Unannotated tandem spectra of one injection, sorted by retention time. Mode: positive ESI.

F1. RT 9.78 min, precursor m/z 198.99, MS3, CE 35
(84.881 218)
(124.434 90)
(126.867 170)
(154.895 999)
(170.928 336)

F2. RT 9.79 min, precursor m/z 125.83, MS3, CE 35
(84.820 999)

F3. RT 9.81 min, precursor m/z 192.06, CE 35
(134.138 631)
(146.076 775)
(148.149 999)
(169.098 980)
(174.010 147)
(178.116 471)

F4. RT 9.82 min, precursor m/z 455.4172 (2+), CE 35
(325.168 350)
(341.062 999)
(341.973 455)
(358.741 229)
(359.694 198)
(395.114 220)
(409.056 538)
(411.209 218)
(431.889 531)
(433.149 454)
(435.218 253)
(443.172 257)
(456.969 195)
(539.158 198)

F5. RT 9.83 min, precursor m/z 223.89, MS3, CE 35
(182.918 999)
(200.823 224)

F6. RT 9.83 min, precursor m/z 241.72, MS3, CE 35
(223.803 999)
(234.553 455)

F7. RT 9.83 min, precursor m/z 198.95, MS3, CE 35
(97.147 192)
(142.936 105)
(154.970 999)
(170.899 414)
(189.061 450)

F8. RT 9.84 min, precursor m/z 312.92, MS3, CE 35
(198.916 999)
(216.817 184)

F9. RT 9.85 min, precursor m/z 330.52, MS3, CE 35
(86.874 999)

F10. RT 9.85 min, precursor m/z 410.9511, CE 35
(183.170 94)
(296.972 999)
(298.057 59)
(299.151 41)
(314.053 74)
(314.805 205)
(335.238 40)
(336.988 102)
(338.139 42)
(339.191 47)
(365.436 140)
(383.056 101)
(388.371 57)
(399.327 48)

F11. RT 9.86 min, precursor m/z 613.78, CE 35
(214.990 789)
(482.961 438)
(498.930 446)
(499.973 376)
(501.699 161)
(540.973 333)
(567.088 999)
(568.041 440)
(572.994 282)
(577.099 250)
(583.467 266)
(584.849 453)
(585.781 941)
(590.562 162)

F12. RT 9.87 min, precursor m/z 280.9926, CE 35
(149.037 175)
(193.130 55)
(222.830 72)
(224.158 76)
(236.052 56)
(237.136 322)
(241.807 999)
(251.716 68)
(259.937 340)
(265.151 401)
(270.322 224)
(273.256 608)
(274.178 155)

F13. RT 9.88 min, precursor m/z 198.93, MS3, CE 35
(84.848 233)
(145.286 48)
(154.388 135)
(155.062 999)
(171.095 175)
(188.691 84)

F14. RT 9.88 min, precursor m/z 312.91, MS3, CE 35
(198.969 999)
(216.798 170)

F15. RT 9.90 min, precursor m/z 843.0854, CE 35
(459.140 503)
(478.965 433)
(577.171 640)
(589.086 934)
(654.268 448)
(701.282 469)
(714.028 669)
(718.619 999)
(721.072 699)
(729.055 931)
(735.053 583)
(780.908 417)
(814.331 556)
(819.908 452)

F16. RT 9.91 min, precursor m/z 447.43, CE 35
(214.836 40)
(218.961 54)
(316.847 91)
(329.046 42)
(330.993 499)
(331.912 76)
(332.945 999)
(334.062 199)
(347.870 48)
(350.045 63)
(350.913 69)
(400.884 90)

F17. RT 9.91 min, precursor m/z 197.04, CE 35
(126.076 145)
(138.026 999)
(155.952 160)
(168.145 515)
(168.888 295)
(179.973 129)

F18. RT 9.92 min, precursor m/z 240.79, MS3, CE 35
(199.117 277)
(200.012 999)
(217.046 109)
(218.092 73)

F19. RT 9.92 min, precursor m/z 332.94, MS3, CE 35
(216.938 56)
(218.968 999)

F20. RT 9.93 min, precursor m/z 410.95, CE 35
(190.827 45)
(297.023 999)
(300.948 43)
(313.954 65)
(314.753 241)
(331.402 59)
(337.204 69)
(346.067 47)
(353.688 59)
(365.224 338)
(382.826 169)
(388.658 89)
(396.411 60)
(401.399 84)

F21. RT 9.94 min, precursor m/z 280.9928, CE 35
(200.848 72)
(237.119 93)
(240.087 247)
(240.950 999)
(254.042 98)
(259.302 44)
(260.301 79)
(267.112 67)
(267.824 179)

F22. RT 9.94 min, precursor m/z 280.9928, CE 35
(168.892 174)
(180.123 103)
(183.035 104)
(212.864 120)
(226.199 120)
(236.263 355)
(237.039 293)
(239.095 346)
(259.829 999)
(262.041 269)
(264.959 177)
(266.039 211)
(267.052 132)
(269.242 187)

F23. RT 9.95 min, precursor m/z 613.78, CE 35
(214.843 654)
(443.115 127)
(453.409 145)
(468.518 144)
(482.900 246)
(483.977 329)
(498.932 679)
(500.010 302)
(516.537 145)
(557.465 213)
(566.997 999)
(568.038 702)
(584.833 560)
(585.796 754)

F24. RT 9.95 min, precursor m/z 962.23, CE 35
(604.979 105)
(702.753 45)
(718.703 100)
(832.771 181)
(846.690 85)
(848.786 999)
(946.972 63)
(949.919 51)

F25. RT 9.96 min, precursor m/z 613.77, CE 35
(215.001 782)
(482.979 641)
(483.800 212)
(497.160 113)
(498.988 694)
(500.137 206)
(500.815 104)
(539.837 202)
(540.816 161)
(567.026 999)
(568.002 483)
(584.932 402)
(585.898 226)
(594.982 106)

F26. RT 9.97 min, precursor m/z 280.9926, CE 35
(235.851 48)
(239.897 215)
(240.924 999)
(249.054 66)
(263.032 93)
(263.724 100)
(272.782 346)

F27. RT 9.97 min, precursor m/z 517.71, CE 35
(387.014 300)
(401.126 363)
(402.970 252)
(458.945 185)
(461.088 176)
(463.043 167)
(470.883 999)
(475.045 147)
(486.896 131)
(488.104 250)
(489.050 248)
(497.024 313)
(499.155 273)
(506.540 139)

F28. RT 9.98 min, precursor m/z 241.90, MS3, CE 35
(183.050 647)
(196.256 170)
(200.973 999)
(218.976 265)

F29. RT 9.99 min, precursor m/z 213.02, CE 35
(154.932 53)
(166.846 999)
(185.030 58)
(192.236 116)
(195.058 112)
(204.094 76)

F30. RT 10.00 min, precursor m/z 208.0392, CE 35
(161.934 324)
(164.014 191)
(167.069 122)
(177.173 999)
(190.059 270)
(199.087 311)

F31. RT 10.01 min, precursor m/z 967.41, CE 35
(556.856 118)
(581.885 172)
(718.848 152)
(737.138 130)
(738.784 229)
(776.231 350)
(837.537 508)
(848.871 252)
(850.727 330)
(852.825 999)
(853.867 221)
(891.174 112)
(899.866 147)
(951.849 166)

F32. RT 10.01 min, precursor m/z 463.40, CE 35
(347.009 100)
(348.861 999)
(365.969 40)

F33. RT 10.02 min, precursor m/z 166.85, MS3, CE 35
(125.850 999)
(148.805 177)
(163.002 246)

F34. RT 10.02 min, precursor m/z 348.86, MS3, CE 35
(214.940 537)
(218.968 999)

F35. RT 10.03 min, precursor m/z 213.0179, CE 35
(148.938 426)
(154.828 80)
(166.998 889)
(169.029 245)
(171.123 114)
(172.114 128)
(183.077 160)
(184.994 361)
(189.976 439)
(195.064 999)
(196.046 173)
(201.066 316)
(201.879 55)
(205.178 136)

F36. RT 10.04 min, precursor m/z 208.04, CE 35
(164.910 91)
(166.998 232)
(177.185 832)
(195.078 158)
(199.062 999)

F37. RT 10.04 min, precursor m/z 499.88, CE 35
(369.917 999)
(371.023 874)
(385.045 719)
(386.066 384)
(387.058 573)
(387.740 137)
(388.964 169)
(402.968 277)
(404.751 190)
(472.054 125)
(473.002 314)
(480.069 129)
(481.083 238)
(482.146 279)

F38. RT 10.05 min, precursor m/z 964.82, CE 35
(443.188 72)
(588.668 65)
(589.746 91)
(604.874 72)
(720.962 167)
(735.946 72)
(785.721 117)
(820.387 72)
(833.160 80)
(834.647 190)
(848.843 469)
(849.945 291)
(850.788 999)
(892.905 90)

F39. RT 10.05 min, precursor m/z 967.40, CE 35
(564.951 65)
(645.031 94)
(702.956 60)
(706.545 152)
(718.671 56)
(776.491 237)
(837.807 158)
(848.737 133)
(850.642 340)
(851.603 244)
(852.847 999)
(853.832 52)
(898.651 916)

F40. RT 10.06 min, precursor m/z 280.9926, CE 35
(239.801 999)
(257.480 53)

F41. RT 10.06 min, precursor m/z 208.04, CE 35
(133.853 226)
(138.993 200)
(163.901 321)
(167.159 279)
(177.169 290)
(185.065 152)
(187.106 70)
(193.939 66)
(195.066 144)
(198.974 999)
(199.895 312)

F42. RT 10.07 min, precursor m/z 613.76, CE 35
(214.988 999)
(482.918 568)
(483.910 302)
(499.047 699)
(499.956 245)
(500.971 112)
(516.874 228)
(540.407 176)
(541.028 178)
(567.018 826)
(568.114 248)
(569.157 109)
(584.737 871)
(585.923 482)

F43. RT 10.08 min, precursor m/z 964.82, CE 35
(706.367 43)
(718.981 102)
(720.698 150)
(734.789 46)
(736.784 44)
(834.775 478)
(848.750 483)
(849.703 55)
(850.710 999)
(851.524 48)
(907.287 69)
(929.662 104)

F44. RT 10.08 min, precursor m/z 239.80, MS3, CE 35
(198.948 999)
(216.795 143)

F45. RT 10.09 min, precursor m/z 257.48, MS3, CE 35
(249.232 999)

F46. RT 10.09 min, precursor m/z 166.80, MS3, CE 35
(125.983 999)

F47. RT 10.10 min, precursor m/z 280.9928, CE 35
(239.892 999)
(257.557 47)

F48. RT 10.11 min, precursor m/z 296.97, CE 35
(182.833 667)
(251.166 264)
(255.205 217)
(255.835 999)
(270.120 42)
(271.243 50)
(273.770 177)
(279.270 114)
(287.104 76)
(288.267 59)

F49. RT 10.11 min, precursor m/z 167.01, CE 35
(125.820 999)

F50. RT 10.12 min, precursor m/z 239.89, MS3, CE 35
(198.876 999)
(216.848 134)

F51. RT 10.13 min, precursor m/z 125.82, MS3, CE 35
(84.786 999)

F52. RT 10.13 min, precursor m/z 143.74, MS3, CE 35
(125.754 999)

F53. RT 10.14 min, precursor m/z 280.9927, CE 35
(239.886 999)
(257.751 48)

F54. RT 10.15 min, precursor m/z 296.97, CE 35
(182.912 519)
(198.850 90)
(200.895 158)
(218.134 85)
(250.169 131)
(251.066 194)
(253.269 183)
(255.798 999)
(266.834 70)
(273.188 234)
(279.070 201)
(280.096 174)
(281.138 85)
(283.275 239)

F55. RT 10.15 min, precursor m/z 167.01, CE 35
(125.835 999)

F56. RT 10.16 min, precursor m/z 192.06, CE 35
(118.953 156)
(125.884 261)
(136.090 552)
(148.132 827)
(156.201 999)
(168.982 586)
(171.910 540)
(180.801 424)

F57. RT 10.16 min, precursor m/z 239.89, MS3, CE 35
(198.967 999)
(216.843 115)

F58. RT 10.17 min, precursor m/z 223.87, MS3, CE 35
(183.031 999)
(200.890 292)

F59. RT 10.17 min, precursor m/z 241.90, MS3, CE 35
(213.983 180)
(223.937 999)

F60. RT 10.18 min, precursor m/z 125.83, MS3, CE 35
(84.853 999)

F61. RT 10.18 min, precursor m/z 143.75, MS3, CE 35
(125.239 999)

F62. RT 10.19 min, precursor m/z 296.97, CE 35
(102.887 113)
(181.096 108)
(183.028 999)
(185.880 120)
(201.111 394)
(251.246 538)
(253.273 92)
(255.067 156)
(255.781 357)
(268.918 651)
(269.753 196)
(271.163 90)
(273.784 606)
(283.295 120)

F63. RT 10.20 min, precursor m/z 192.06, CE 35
(146.164 176)
(150.899 130)
(173.939 597)
(185.091 999)
(186.130 56)

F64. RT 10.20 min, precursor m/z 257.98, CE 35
(187.009 102)
(198.903 999)
(211.994 126)
(215.032 63)
(217.007 258)
(229.841 85)
(234.844 136)
(237.007 59)
(239.806 70)

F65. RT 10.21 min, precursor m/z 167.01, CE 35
(112.075 98)
(140.142 76)
(143.172 756)
(145.155 297)
(146.946 85)
(155.117 999)

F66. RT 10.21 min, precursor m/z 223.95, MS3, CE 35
(182.980 999)
(200.795 266)

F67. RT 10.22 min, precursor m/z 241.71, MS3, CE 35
(213.862 376)
(224.038 999)

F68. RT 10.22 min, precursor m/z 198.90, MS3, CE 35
(140.569 113)
(154.900 999)
(170.927 284)
(188.739 119)

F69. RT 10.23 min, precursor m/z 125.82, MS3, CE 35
(84.862 999)

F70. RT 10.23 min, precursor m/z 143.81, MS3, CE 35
(117.391 999)

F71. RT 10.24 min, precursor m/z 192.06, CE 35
(72.027 135)
(83.954 81)
(84.865 202)
(130.054 539)
(149.023 150)
(151.006 384)
(156.187 536)
(167.973 404)
(170.217 157)
(178.089 362)
(185.027 999)

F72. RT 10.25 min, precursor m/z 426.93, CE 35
(199.042 50)
(313.056 999)
(330.744 78)

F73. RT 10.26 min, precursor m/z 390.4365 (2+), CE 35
(297.429 216)
(334.959 232)
(339.931 225)
(342.906 246)
(343.995 999)
(344.961 414)
(348.718 480)
(354.050 357)
(360.136 354)
(361.958 594)
(367.011 541)
(367.840 564)
(377.576 396)
(564.955 238)

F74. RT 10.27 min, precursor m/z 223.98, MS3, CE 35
(182.918 999)
(200.899 238)

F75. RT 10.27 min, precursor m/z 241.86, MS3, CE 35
(224.038 999)
(233.732 123)

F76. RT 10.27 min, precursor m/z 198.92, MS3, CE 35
(84.800 798)
(154.874 999)
(170.917 877)

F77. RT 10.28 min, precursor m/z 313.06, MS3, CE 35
(198.932 999)
(216.733 157)

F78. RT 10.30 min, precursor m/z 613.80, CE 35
(214.922 233)
(459.831 71)
(482.819 96)
(484.153 68)
(499.030 168)
(500.002 117)
(562.903 71)
(567.049 999)
(568.103 449)
(581.832 62)
(584.724 245)
(585.863 143)
(589.031 64)
(604.541 69)

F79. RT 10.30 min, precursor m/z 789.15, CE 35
(658.890 73)
(673.947 133)
(675.002 185)
(675.772 60)
(742.875 999)
(744.126 63)
(765.937 42)

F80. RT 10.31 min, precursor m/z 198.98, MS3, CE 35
(84.842 576)
(154.787 999)
(170.765 790)

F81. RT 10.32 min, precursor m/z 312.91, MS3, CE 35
(198.998 999)
(216.761 93)

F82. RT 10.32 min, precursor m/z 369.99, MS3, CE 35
(240.015 803)
(240.941 114)
(254.918 999)
(256.024 784)
(256.941 655)
(258.992 374)
(260.025 185)
(272.967 684)
(274.156 113)
(275.308 344)
(296.076 896)
(296.830 333)
(309.120 126)
(325.774 176)

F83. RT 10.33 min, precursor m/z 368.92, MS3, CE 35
(167.017 63)
(238.632 228)
(239.874 208)
(254.975 999)
(256.073 313)
(256.878 90)
(257.875 152)
(272.925 126)
(273.915 245)
(294.973 46)
(325.124 75)
(325.813 59)
(327.650 61)
(341.888 62)

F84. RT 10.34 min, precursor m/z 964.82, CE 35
(515.064 104)
(657.905 122)
(704.807 176)
(720.615 96)
(744.157 96)
(833.988 246)
(834.802 590)
(848.815 666)
(850.049 349)
(850.853 999)
(904.946 72)
(922.008 108)
(941.774 287)
(947.097 77)

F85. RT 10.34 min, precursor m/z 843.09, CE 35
(413.006 55)
(415.065 51)
(458.981 579)
(572.805 51)
(583.643 90)
(588.866 170)
(657.849 82)
(690.744 161)
(713.127 999)
(728.790 942)
(796.677 87)
(815.333 69)
(828.122 370)
(834.031 215)

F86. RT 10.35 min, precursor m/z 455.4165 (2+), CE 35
(324.907 80)
(340.111 93)
(341.103 410)
(356.547 99)
(408.988 525)
(410.161 178)
(426.939 149)
(432.389 155)
(435.025 123)
(437.066 999)
(438.020 270)
(442.577 112)
(446.006 80)
(479.018 95)

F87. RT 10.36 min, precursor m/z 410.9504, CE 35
(295.315 150)
(297.113 999)
(314.301 98)
(315.096 117)
(315.795 47)
(365.303 119)
(366.052 40)
(366.974 90)
(387.945 431)
(389.995 54)
(393.317 140)
(396.659 52)

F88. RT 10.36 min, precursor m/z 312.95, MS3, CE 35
(198.906 999)
(216.814 89)

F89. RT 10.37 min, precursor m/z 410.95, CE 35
(269.117 92)
(295.245 79)
(297.129 999)
(314.850 323)
(319.063 92)
(337.037 174)
(341.305 68)
(364.341 124)
(365.138 275)
(383.087 213)
(387.150 159)
(392.288 290)
(402.354 138)
(406.986 67)

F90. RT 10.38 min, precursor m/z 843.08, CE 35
(266.294 288)
(543.063 270)
(559.033 534)
(590.139 504)
(675.345 494)
(712.759 706)
(717.765 262)
(729.033 999)
(743.889 262)
(784.044 680)
(787.507 625)
(801.009 289)
(813.770 331)
(818.977 258)

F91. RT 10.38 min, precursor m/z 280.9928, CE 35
(171.076 209)
(180.119 686)
(234.982 381)
(236.050 981)
(237.742 434)
(240.051 251)
(240.888 355)
(252.948 655)
(254.918 197)
(258.869 200)
(262.929 230)
(264.037 999)
(265.131 772)
(270.091 195)

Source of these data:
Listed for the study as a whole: food metagenome, blank sample
Mass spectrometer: LTQ-FT (Thermo Fisher Scientific)
This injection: food: Cheese (Parmesan); organism: food metagenome
Study: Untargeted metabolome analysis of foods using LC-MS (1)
